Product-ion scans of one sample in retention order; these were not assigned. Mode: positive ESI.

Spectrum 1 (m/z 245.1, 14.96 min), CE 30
# m/z,相対強度 %
225.2,100
71.0,42
65.4,40
63.0,39
68.2,38
150.0,38
68.1,38
110.6,38
70.9,37
104.7,36
68.2,36
65.6,35
77.5,35
147.0,35
83.2,35
65.4,35
75.6,34
76.9,34
128.6,33
146.6,33
111.1,33
59.7,32
56.3,31

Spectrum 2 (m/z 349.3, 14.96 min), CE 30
# m/z,相対強度 %
222.6,100
222.6,48
280.6,31
172.1,30
68.7,29
68.8,29
238.2,29
319.3,29
301.5,28
105.2,28
71.8,28
69.7,27
58.9,27
62.6,27
236.3,27
74.8,27
67.9,27
66.0,27
68.7,26
82.9,26
69.6,26
59.5,25
66.0,24
62.1,23

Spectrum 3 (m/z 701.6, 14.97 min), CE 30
# m/z,相対強度 %
225.1,100
301.5,56
338.8,56
74.1,48
312.8,46
249.6,45
51.9,43
153.5,43
111.3,43
205.1,42
80.8,42
68.2,42
194.3,41
131.5,40
52.0,39
132.1,38
63.3,38

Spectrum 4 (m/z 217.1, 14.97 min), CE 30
# m/z,相対強度 %
65.5,100
102.1,95
114.5,94
62.9,94
62.7,94
140.7,92
191.4,92
157.1,92
126.3,92
79.4,92
68.1,89
70.9,89
148.2,89
60.4,86
150.6,84
150.5,84
57.3,78
52.7,73
58.5,71

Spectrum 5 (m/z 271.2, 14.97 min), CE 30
# m/z,相対強度 %
222.9,100
68.0,31
76.6,28
137.6,28
159.3,27
122.0,26
97.7,26
62.9,24
172.8,24
64.2,22
166.6,22
164.6,20

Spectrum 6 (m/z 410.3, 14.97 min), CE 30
# m/z,相対強度 %
221.9,100
221.9,43
301.5,37
174.6,26
252.3,24
68.8,23
74.7,23
102.1,23
78.1,22
62.0,21
74.7,21
200.5,21

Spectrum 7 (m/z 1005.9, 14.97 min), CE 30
# m/z,相対強度 %
223.9,100
223.9,96
412.8,59
827.4,58
103.0,49
95.7,49
177.6,47
71.0,47
104.6,46
874.4,46
411.4,46
188.6,45
460.4,44
123.6,44
271.8,43
491.8,43
71.5,43
331.9,43
77.4,43
246.9,42
75.3,42
74.4,39
72.5,39
77.4,35

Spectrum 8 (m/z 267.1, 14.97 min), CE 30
# m/z,相対強度 %
223.2,100
97.4,34
68.0,31
98.0,29
74.9,29
94.4,29
59.7,28
56.7,28
64.2,27
129.3,26
112.2,26
255.8,25
61.6,24

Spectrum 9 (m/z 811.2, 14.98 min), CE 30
# m/z,相対強度 %
222.8,100
222.8,74
70.9,57
418.5,53
65.4,49
733.5,48
62.9,48
59.4,46
65.5,45
372.5,45
60.0,45
742.0,44
519.8,43
92.6,41
65.4,40
135.9,39
146.3,39
62.8,38
62.7,35

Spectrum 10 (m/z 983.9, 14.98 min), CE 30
# m/z,相対強度 %
224.2,100
301.5,48
88.6,41
434.8,39
788.7,37
74.2,36
640.4,35
68.2,35
442.1,35
324.7,35
116.4,33
71.0,32
93.0,32
349.1,31
80.6,29
86.9,29

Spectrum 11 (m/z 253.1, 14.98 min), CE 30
# m/z,相対強度 %
225.3,100
121.0,57
65.5,56
160.9,54
118.3,54
134.0,54
233.3,54
84.3,52
59.9,51
51.1,51
57.3,50
60.6,47

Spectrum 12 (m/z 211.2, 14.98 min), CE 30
# m/z,相対強度 %
68.3,100
62.9,94
77.3,90
65.5,89
68.2,86
72.0,86
65.5,84
84.6,83
71.0,82
151.1,81
77.8,81
62.9,80
132.3,78
208.7,78
68.1,77
65.4,75
60.9,75
99.2,74
175.0,74
112.3,73
59.1,73
72.4,73
97.3,72

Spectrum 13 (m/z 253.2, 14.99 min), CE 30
# m/z,相対強度 %
224.2,100
224.2,93
66.0,70
178.3,66
76.6,64
99.1,61
58.7,61
63.4,59
110.2,59
233.2,58
88.6,57
185.3,57
191.7,56
53.6,56
52.4,56
130.8,55
58.8,55
63.4,54
203.2,53
89.3,53
74.7,52
172.3,52

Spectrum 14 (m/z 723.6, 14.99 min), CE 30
# m/z,相対強度 %
222.4,100
301.5,41
690.5,29
168.0,29
71.1,28
68.2,27
89.9,27
77.6,26
74.1,25
71.1,25
576.2,25
61.5,25
132.5,25
325.3,24
132.5,24
327.3,24
65.5,24
65.6,24
220.6,24
117.2,24
52.4,23
71.0,23
83.6,23
71.0,22

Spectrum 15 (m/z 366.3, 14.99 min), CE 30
# m/z,相対強度 %
221.7,100
221.7,46
301.5,43
68.2,29
65.5,26
150.5,26
265.5,25
174.6,25
77.4,25
237.9,25
68.2,24
65.5,24
68.2,23
65.5,23
68.2,23
103.5,23
91.1,23
60.5,23
181.0,22
63.0,22
88.9,20

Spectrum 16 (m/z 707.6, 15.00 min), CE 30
# m/z,相対強度 %
301.5,100
301.5,92
65.6,60
88.1,58
703.6,58
544.7,55
221.9,54
68.3,54
115.3,53
67.8,52
248.2,50
71.1,50
192.6,50
164.0,49
71.1,48
74.0,48
109.5,48
80.5,48
100.7,47
58.7,44
77.5,44
65.5,42

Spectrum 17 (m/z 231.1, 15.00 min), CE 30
# m/z,相対強度 %
225.7,100
108.2,49
62.9,48
62.9,45
77.2,45
71.0,44
65.4,44
77.3,43
60.4,41
201.6,40
62.9,40
195.5,40
62.7,38
100.5,36
60.5,35

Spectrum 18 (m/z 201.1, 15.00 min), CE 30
# m/z,相対強度 %
65.4,100
79.2,91
102.0,89
62.9,85
109.4,85
84.4,85
118.1,85
65.4,84
107.5,84
179.1,81
161.7,80
59.5,78
192.5,71
187.3,71
59.8,67

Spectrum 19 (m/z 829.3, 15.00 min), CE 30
# m/z,相対強度 %
301.5,100
738.5,37
74.6,36
813.7,35
201.2,35
304.1,34
138.6,34
264.6,34
91.6,34
128.7,33
369.8,32
102.3,32
69.8,31
174.6,31
66.4,31
58.6,29
76.4,29
202.5,29
143.4,27
191.2,27

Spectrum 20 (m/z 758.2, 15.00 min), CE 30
# m/z,相対強度 %
301.5,100
301.5,61
316.3,52
325.1,49
275.4,48
209.4,48
139.8,46
130.0,44
156.3,44
68.4,44
67.1,44
84.8,43
100.2,42
59.1,42
63.2,41
53.8,41
259.7,41
67.4,41
105.3,40
74.5,38

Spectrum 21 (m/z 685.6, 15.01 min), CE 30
# m/z,相対強度 %
224.9,100
492.6,58
552.2,57
395.5,55
65.6,55
172.7,54
260.2,54
65.7,54
65.6,53
105.9,53
78.1,50
281.1,49
63.1,49
81.0,49
65.7,48
123.9,48
500.8,47
68.4,47
81.0,47
77.6,47
63.0,46
575.2,46
68.3,45
51.0,44
50.2,43
104.3,43
76.1,42
58.3,39

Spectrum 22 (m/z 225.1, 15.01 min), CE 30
# m/z,相対強度 %
222.7,100
222.7,58
68.3,39
107.8,36
126.5,35
71.2,35
65.6,33
77.6,33
60.1,32
150.5,32
139.1,32
104.8,30
109.4,29
210.6,29
68.3,29
102.4,28
89.7,28
142.0,27
59.0,23

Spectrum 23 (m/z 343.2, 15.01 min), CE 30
# m/z,相対強度 %
220.9,100
301.5,26
71.2,18
68.3,18
187.0,17
71.2,16
188.3,15
68.4,15
80.6,15
74.3,15
65.7,15
123.5,14
57.8,14
85.8,14
63.1,14
109.8,13
63.2,13
102.6,13
231.2,13
199.2,12
107.9,12

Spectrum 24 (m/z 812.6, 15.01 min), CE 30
# m/z,相対強度 %
301.5,100
62.5,35
227.0,33
73.6,32
67.7,32
219.0,28
75.2,28
140.2,27
448.7,27
757.4,27
463.4,26
62.5,26
115.3,25
70.6,25
83.7,25
59.8,24
87.8,24
66.4,24
62.3,23
90.3,22
123.4,21
65.0,20

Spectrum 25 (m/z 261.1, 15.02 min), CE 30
# m/z,相対強度 %
224.9,100
84.5,61
106.7,57
67.7,57
62.4,57
101.6,56
84.3,56
148.6,56
52.0,54
87.3,53
83.0,52
66.7,48
83.8,48
51.5,46
51.6,45

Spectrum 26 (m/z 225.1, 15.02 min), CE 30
# m/z,相対強度 %
224.9,100
71.3,59
181.5,45
58.5,44
159.5,43
64.7,42
66.2,42
81.1,42
97.1,41
71.3,41
74.4,40
63.7,39
74.2,39
102.7,38
71.3,38
88.6,37
77.7,37
74.4,34

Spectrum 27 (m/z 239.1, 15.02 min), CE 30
# m/z,相対強度 %
221.1,100
221.1,92
65.5,36
117.1,35
107.9,32
91.1,29
68.0,29
70.9,29
88.5,28
139.0,28
152.6,28
168.1,27
130.9,27
80.8,27
53.7,27
139.8,26
217.3,26
108.7,25
61.0,25

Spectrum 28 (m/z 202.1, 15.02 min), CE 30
# m/z,相対強度 %
177.2,100
72.1,90
150.5,88
113.4,81
81.3,81
56.0,80
56.1,76
77.1,76
170.2,74
109.8,74
74.1,73
129.8,72
75.2,70
55.7,69
58.2,66
152.7,65
64.3,64

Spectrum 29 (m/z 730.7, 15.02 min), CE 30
# m/z,相対強度 %
301.5,100
65.3,37
65.3,36
105.9,33
102.1,32
73.9,32
145.4,32
77.2,32
68.0,32
323.7,31
62.8,31
150.5,31
83.7,31
75.0,31
293.5,31
61.2,31
148.7,30
268.1,30
134.3,30
303.0,29
619.9,29
62.8,29
284.3,28
70.9,28
60.4,28
103.1,28
59.7,27
101.3,27

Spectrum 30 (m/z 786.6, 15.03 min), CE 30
# m/z,相対強度 %
223.0,100
65.5,38
68.2,35
68.2,34
65.6,32
62.9,32
65.6,31
102.1,31
153.8,31
166.1,30
524.1,29
109.7,29
68.2,29
77.3,29
60.6,28
138.5,28
78.0,26
66.9,25

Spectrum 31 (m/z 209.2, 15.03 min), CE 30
# m/z,相対強度 %
105.5,100
132.5,88
96.9,85
87.6,78
79.0,78
62.8,77
102.1,77
97.4,76
52.1,65

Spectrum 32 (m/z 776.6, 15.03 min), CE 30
# m/z,相対強度 %
301.5,100
301.5,90
63.4,64
63.4,59
497.0,57
68.7,55
633.4,49
71.6,49
85.2,49
101.3,48
346.0,48
396.1,47
249.3,47
124.2,46
270.8,46
85.2,46
85.2,45
287.4,44
54.9,43
118.0,43
117.2,43
181.5,43
82.9,41
57.9,37

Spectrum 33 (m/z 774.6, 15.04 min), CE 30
# m/z,相対強度 %
221.9,100
68.3,26
208.5,22
91.8,22
216.1,21
486.4,20
80.0,20
126.5,19
58.3,19
93.3,19
77.5,19
61.1,18
79.2,18
91.3,18
142.1,18
102.7,18
66.8,18
135.1,17
58.0,17
77.5,17
75.6,17
54.5,15

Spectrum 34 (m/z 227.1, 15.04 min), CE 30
# m/z,相対強度 %
224.8,100
68.0,49
177.1,49
64.3,48
168.4,47
74.0,43
224.0,42
62.8,40
65.4,40
64.3,39
50.2,38
51.4,35

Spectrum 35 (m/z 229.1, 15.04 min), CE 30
# m/z,相対強度 %
224.3,100
190.1,50
102.1,47
159.5,47
68.1,45
62.8,44
61.7,42
142.5,42
202.1,39
207.7,39
63.3,38
62.8,37
57.3,36
99.5,36
88.5,36
71.9,35
50.8,34

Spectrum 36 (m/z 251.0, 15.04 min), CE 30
# m/z,相対強度 %
224.3,100
224.3,83
81.5,53
58.7,52
73.8,50
56.6,50
228.8,49
114.1,48
114.2,48
61.0,47
51.7,46
65.9,45
71.2,45
192.5,44
71.6,44
54.3,43
61.0,41
56.0,40

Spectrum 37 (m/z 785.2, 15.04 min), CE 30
# m/z,相対強度 %
301.5,100
155.3,36
362.9,35
81.9,35
63.0,35
60.6,34
333.3,32
379.9,32
102.3,31
125.2,30
65.5,30
193.6,29
256.5,29
70.9,29
63.0,29
62.8,28
158.8,28
62.0,28
130.6,28
181.4,27
65.5,27
63.6,27
74.1,27
65.4,26
152.5,25

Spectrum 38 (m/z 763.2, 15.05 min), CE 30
# m/z,相対強度 %
224.4,100
84.6,53
68.1,53
71.0,50
209.8,48
68.2,48
77.2,48
103.1,48
680.6,47
88.5,47
159.2,46
159.8,46
322.6,46
530.7,45
224.4,45
107.6,44
65.5,43
115.0,42
208.6,42
67.0,41
134.4,41
138.5,41
84.6,41
62.8,40
90.1,38

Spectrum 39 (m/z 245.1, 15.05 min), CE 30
# m/z,相対強度 %
225.6,100
68.1,80
65.4,64
77.2,59
70.9,59
61.3,59
172.9,57
229.4,56
211.9,55
68.0,55
103.4,54
85.8,54
50.9,53
84.4,53
93.6,52
73.2,52
84.1,51
78.2,51
65.3,49
84.4,48

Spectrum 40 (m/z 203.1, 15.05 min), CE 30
# m/z,相対強度 %
91.1,100
53.3,91
62.8,89
67.9,84
68.0,79
62.8,77
171.9,76
62.3,75
65.4,73
65.2,73
62.8,70
194.1,70
96.1,70
55.6,69
61.7,69
121.1,69
62.8,68
50.4,68
78.1,67
129.2,67
80.5,65
84.0,64
62.7,64
97.2,60

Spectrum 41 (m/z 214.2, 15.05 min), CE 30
# m/z,相対強度 %
66.0,100
63.4,91
61.4,76
68.7,72
123.1,72
109.7,71
158.9,70
139.1,69
211.3,69
50.5,67
70.7,65
134.8,65
82.6,65
184.3,62
58.4,62
71.4,59
55.4,57
58.5,53

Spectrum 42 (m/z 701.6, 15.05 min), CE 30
# m/z,相対強度 %
224.6,100
168.6,45
502.1,43
269.2,42
306.0,40
77.3,39
672.7,39
161.0,37
425.6,37
172.9,37
175.1,36
595.8,36
93.1,36
56.1,33
165.6,33
53.5,33
157.4,33
198.4,33
62.8,32
100.0,32
50.5,32
79.8,31
50.4,29

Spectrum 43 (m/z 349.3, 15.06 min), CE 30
# m/z,相対強度 %
301.5,100
65.3,55
65.3,48
145.1,42
152.6,38
62.7,37
62.7,35
138.2,35
70.9,34
57.4,34
112.9,34
297.3,34
81.6,33
149.8,33
241.4,33
62.8,33
237.6,32
172.3,32
142.3,32
204.2,31
156.7,31
133.6,31
309.0,30

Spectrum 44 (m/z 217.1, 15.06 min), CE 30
# m/z,相対強度 %
68.2,100
65.5,99
140.5,91
65.6,91
75.9,90
68.3,89
65.4,89
68.3,89
137.2,88
81.7,87
71.0,86
74.2,85
68.2,83
63.5,81
59.7,79
52.9,79

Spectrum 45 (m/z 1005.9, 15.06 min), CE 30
# m/z,相対強度 %
222.9,100
150.0,30
77.4,28
73.7,27
73.8,27
567.4,26
339.8,26
103.3,26
664.1,26
148.9,25
732.2,25
361.1,25
598.8,25
516.0,24
116.0,24
84.5,24
699.3,24
392.3,24
520.6,24
359.7,23
230.4,23
199.0,23
115.1,22
122.2,22
72.7,22
178.7,22
134.2,21

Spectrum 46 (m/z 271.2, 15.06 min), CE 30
# m/z,相対強度 %
221.9,100
151.9,21
65.4,20
62.9,19
64.1,18
92.0,17
125.7,17
162.3,17
166.9,17
62.4,16
65.4,16
247.1,16
50.2,15
67.1,15
77.8,15
60.3,15
87.3,14
172.3,14

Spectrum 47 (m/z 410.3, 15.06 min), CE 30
# m/z,相対強度 %
221.9,100
301.5,23
240.2,23
221.9,22
221.9,22
68.0,21
69.1,20
140.7,20
108.6,20
66.1,19
74.8,19
51.3,19

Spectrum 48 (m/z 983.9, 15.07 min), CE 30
# m/z,相対強度 %
223.9,100
71.1,37
68.1,37
301.5,36
68.2,34
189.0,33
71.1,32
223.9,31
77.4,31
224.4,30
549.4,29
135.7,29
330.2,29
377.1,28
439.5,28
68.1,28
132.3,27
778.1,27
77.4,26
98.0,26
78.7,25
114.7,25
201.2,25
92.8,24

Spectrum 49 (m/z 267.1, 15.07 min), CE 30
# m/z,相対強度 %
224.9,100
65.4,50
65.4,46
68.1,42
70.9,41
62.9,40
62.9,40
71.0,39
62.8,38
64.6,37
65.1,36
60.0,35
80.7,35
224.2,35
208.4,34
81.3,34
152.9,34
161.3,33
60.5,33
128.7,33
55.0,33
77.8,32

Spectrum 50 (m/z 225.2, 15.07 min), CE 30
# m/z,相対強度 %
223.2,100
216.1,33
222.2,27
129.6,27
62.9,26
144.6,25
121.5,25
65.3,24
119.2,24
97.0,24
176.1,23
82.4,22
165.5,22

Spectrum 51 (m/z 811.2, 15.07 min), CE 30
# m/z,相対強度 %
301.5,100
301.5,97
56.6,64
190.5,57
566.0,55
645.7,52
418.8,49
743.9,48
68.2,47
403.8,47
98.0,46
543.5,46
85.5,45
290.3,43
101.2,43
74.7,42
93.8,41
92.9,41
75.9,41
93.4,41
220.3,41
116.8,41
73.8,40
106.0,40
98.3,40
63.4,40

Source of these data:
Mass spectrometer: Thermo Q Exactive HF-X Orbitrap
Preparation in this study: Plasma fractionated by FPLC (Superose 6); lipids extracted with MTBE/methanol/water with SPLASH internal standard; reversed-phase C30 LC-MS, Q Exactive HF-X, polarity switching, 200-1400 m/z.
Study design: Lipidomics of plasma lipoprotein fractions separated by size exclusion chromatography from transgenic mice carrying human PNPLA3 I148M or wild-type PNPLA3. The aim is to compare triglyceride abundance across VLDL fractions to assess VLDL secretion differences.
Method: reversed phase C30, polarity switching
Run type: pooled QC
This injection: sec fraction: QC Pool; chromatography: Reversed phase; Thermo Accucore C30 (150 x 2.1 mm, 2.6 µm)
Project: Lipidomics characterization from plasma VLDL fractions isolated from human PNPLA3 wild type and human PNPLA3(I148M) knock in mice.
